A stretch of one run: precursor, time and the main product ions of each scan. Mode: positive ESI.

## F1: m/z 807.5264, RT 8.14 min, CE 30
[184.0732, 100]; [185.0766, 30]; [186.0777, 17]; [86.0963, 5]; [124.9996, 3]

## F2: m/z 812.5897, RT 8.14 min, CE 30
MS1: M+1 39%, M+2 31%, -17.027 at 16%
[184.0733, 100]; [754.5440, 5]; [291.2571, 3]; [132.5551, 3]; [113.3807, 3];
[112.2372, 3]

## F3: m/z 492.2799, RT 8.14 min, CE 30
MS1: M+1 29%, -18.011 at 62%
[102.1280, 100]; [81.2213, 78]; [380.2745, 69]; [161.7205, 68]; [99.6701, 66];
[73.7219, 61]; [65.2212, 60]; [206.4492, 58]

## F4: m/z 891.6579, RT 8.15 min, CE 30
[184.0739, 100]; [446.5890, 38]; [185.3558, 34]; [99.4866, 32]; [107.7863, 32]

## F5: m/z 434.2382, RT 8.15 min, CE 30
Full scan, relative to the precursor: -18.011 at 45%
[88.1122, 100]; [122.8185, 60]; [122.1881, 58]; [167.7686, 55]; [80.9351, 53];
[241.8944, 47]

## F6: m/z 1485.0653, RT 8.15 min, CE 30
[184.0732, 100]; [185.0763, 15]; [186.0786, 6]; [301.3392, 6]; [318.8543, 6];
[285.7348, 5]

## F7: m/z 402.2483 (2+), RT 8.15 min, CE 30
[464.3072, 100]; [88.1120, 96]; [612.2385, 60]; [283.1552, 58]; [102.1276, 55];
[127.1396, 54]; [167.0660, 52]; [84.5945, 51]; [135.2236, 50]

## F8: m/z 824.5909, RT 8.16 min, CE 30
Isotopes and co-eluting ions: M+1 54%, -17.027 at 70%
[184.0732, 100]; [766.5336, 6]; [641.5129, 2]

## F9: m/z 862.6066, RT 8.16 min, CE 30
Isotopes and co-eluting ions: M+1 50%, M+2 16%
[184.0732, 100]; [804.5562, 5]; [125.0001, 2]

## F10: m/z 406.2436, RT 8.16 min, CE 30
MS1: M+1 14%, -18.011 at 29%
[88.1123, 100]; [74.7269, 74]; [86.4354, 68]; [104.9255, 63]; [346.3247, 62]

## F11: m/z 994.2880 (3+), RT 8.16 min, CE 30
[994.2930, 100]; [216.1231, 62]; [285.1826, 22]; [499.3030, 15]; [298.2021, 15];
[922.9261, 13]; [284.1865, 12]; [855.8891, 12]; [485.2888, 11]; [1265.7859, 11];
[568.3682, 10]; [633.3796, 10]; [1051.6481, 9]; [1341.8564, 9]; [850.5437, 9];
[1549.9723, 9]; [2820.5176, 9]; [768.4733, 8]

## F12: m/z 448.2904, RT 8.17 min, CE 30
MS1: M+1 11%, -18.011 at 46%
[88.1119, 100]; [123.8927, 35]; [152.8027, 31]; [267.3270, 28]; [123.0801, 27]

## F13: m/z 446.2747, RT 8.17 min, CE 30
[88.1121, 100]; [148.7823, 49]; [102.1276, 49]; [54.5935, 48]; [352.0735, 46];
[75.8262, 44]

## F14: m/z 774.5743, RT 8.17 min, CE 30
[184.0735, 100]; [633.4849, 14]; [93.0699, 9]; [580.7029, 7]

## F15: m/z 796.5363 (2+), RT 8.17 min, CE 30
[184.0732, 100]; [643.4764, 9]; [584.5795, 9]

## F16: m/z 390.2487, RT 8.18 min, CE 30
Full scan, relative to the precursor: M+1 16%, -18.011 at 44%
[149.0231, 100]; [88.1120, 18]; [71.0855, 15]; [167.0344, 14]

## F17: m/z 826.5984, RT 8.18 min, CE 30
[643.4694, 100]; [146.9816, 58]; [184.0732, 27]; [767.4613, 23]; [644.4733, 14];
[621.4852, 8]; [768.4567, 3]; [335.2575, 3]; [337.2716, 2]; [119.0851, 2]

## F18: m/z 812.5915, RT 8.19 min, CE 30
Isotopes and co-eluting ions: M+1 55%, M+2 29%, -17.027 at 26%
[184.0733, 100]; [631.4667, 14]; [86.0966, 8]; [146.9818, 8]; [185.0769, 7];
[751.4443, 5]; [277.8589, 5]; [258.0686, 5]; [118.1103, 5]; [398.7715, 4]

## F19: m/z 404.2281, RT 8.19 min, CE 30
[88.1120, 100]; [89.2239, 41]; [97.0647, 39]; [54.5006, 35]; [141.6444, 33];
[54.4029, 33]

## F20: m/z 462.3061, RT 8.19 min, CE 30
[88.1120, 100]; [102.1280, 73]; [187.5190, 62]; [108.5028, 61]; [245.1744, 54];
[136.2264, 52]; [66.2332, 47]

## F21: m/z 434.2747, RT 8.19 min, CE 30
[88.1121, 100]; [76.8426, 73]; [156.2765, 66]; [96.2869, 61]; [74.3087, 61];
[258.6505, 58]; [97.0650, 57]; [68.9432, 56]

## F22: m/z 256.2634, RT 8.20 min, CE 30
[256.2638, 100]; [111.0443, 21]; [169.8675, 18]; [59.1378, 17]; [83.5801, 17]

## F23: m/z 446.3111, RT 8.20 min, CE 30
[88.1119, 100]; [102.7916, 44]; [52.5588, 41]; [333.6304, 41]; [196.7989, 40];
[59.5871, 38]

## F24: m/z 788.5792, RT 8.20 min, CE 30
[605.4537, 100]; [146.9816, 57]; [729.4457, 28]; [86.0963, 20]; [184.0731, 16];
[583.4719, 11]; [606.4618, 10]; [105.0698, 3]; [299.2575, 3]; [95.0857, 3];
[730.4540, 3]; [647.4977, 2]; [91.0540, 2]

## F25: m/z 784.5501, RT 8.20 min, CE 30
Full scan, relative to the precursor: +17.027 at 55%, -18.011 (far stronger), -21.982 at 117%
[184.0732, 100]; [186.0789, 15]; [694.6318, 11]; [86.0966, 10]; [258.9825, 10];
[310.1282, 10]; [89.9773, 10]; [213.1223, 10]; [606.0272, 9]

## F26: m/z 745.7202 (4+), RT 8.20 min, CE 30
[745.7185, 100]; [216.1228, 53]; [639.4064, 29]; [285.1825, 25]; [327.2905, 22];
[982.5847, 20]; [426.2691, 20]; [642.1641, 20]; [414.3109, 20]; [916.5682, 19];
[284.6858, 18]; [533.3325, 17]; [1124.5240, 17]; [533.8351, 17]; [337.9302, 16];
[675.4225, 16]; [334.3855, 15]

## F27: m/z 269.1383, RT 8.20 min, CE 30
[54.1382, 100]; [95.4749, 100]; [115.2984, 98]; [55.8561, 96]; [179.1293, 84];
[55.8596, 83]

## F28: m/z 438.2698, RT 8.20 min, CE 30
[89.0593, 100]; [133.0858, 91]; [54.4804, 78]; [114.6708, 76]; [112.7193, 73];
[51.2575, 71]; [131.1837, 70]; [165.6895, 70]; [114.5707, 69]

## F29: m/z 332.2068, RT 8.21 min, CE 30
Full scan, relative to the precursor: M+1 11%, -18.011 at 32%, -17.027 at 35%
[189.0153, 100]; [107.3702, 96]; [146.9166, 90]; [62.6082, 89]; [111.8897, 87];
[140.7241, 80]

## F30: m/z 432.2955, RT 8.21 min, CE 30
[88.1119, 100]; [59.7061, 32]; [71.3550, 32]; [181.1573, 28]

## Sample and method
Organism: Caenorhabditis elegans
MS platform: Thermo Orbitrap ID-X Tribrid
Medium: NGM plates with OP50, 51 mM NaCl
Time: day 1 adult
Method: positive mode lipidomics, C18
Material: whole worms (day 1 adults)
Genotype: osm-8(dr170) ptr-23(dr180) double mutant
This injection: sample source: C.Elegans tissue
Title: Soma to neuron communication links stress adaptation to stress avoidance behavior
